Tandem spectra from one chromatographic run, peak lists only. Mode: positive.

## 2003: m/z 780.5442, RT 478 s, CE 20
184.075 : 1000
780.554 : 186

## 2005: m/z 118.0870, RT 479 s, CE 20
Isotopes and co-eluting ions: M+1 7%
118.087 : 1000

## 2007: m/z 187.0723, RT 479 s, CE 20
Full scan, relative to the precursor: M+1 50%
84.045 : 1000
130.051 : 254
142.070 : 188

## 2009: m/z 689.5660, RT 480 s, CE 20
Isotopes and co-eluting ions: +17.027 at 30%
184.074 : 1000
689.562 : 429

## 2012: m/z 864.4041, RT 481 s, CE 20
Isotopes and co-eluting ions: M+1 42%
376.188 : 22
418.197 : 63
447.224 : 24
489.233 : 47
576.269 : 102
577.272 : 31
602.317 : 26
633.289 : 35
690.317 : 41
747.334 : 55
846.405 : 30
864.409 : 1000

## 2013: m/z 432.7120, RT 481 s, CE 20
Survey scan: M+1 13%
72.082 : 1000

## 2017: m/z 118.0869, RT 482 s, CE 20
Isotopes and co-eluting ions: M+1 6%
118.087 : 1000

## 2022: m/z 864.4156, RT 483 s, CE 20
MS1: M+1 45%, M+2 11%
418.191 : 69
489.231 : 59
576.268 : 103
633.293 : 46
690.312 : 47
691.310 : 31
747.332 : 39
748.336 : 25
846.396 : 29
864.410 : 1000

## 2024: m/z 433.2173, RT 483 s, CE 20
118.087 : 1000

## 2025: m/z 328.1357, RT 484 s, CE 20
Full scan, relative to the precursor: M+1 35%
118.087 : 1000

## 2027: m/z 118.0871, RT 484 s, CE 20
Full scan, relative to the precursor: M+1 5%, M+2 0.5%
118.087 : 1000

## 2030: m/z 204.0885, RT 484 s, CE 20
84.045 : 1000

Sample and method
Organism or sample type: Homo sapiens
Mass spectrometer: Bruker Impact II QqTOF
Sample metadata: clinical group: compensated NAFLD-related cirrhosis; material: serum; method: HILIC; SeQuant ZIC-pHILIC Column; Bruker Impact II QqTOF; chromatography: HILIC; SeQuant ZIC-pHILIC Column
Data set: Cirrhosis-related metabolomics study
Accession: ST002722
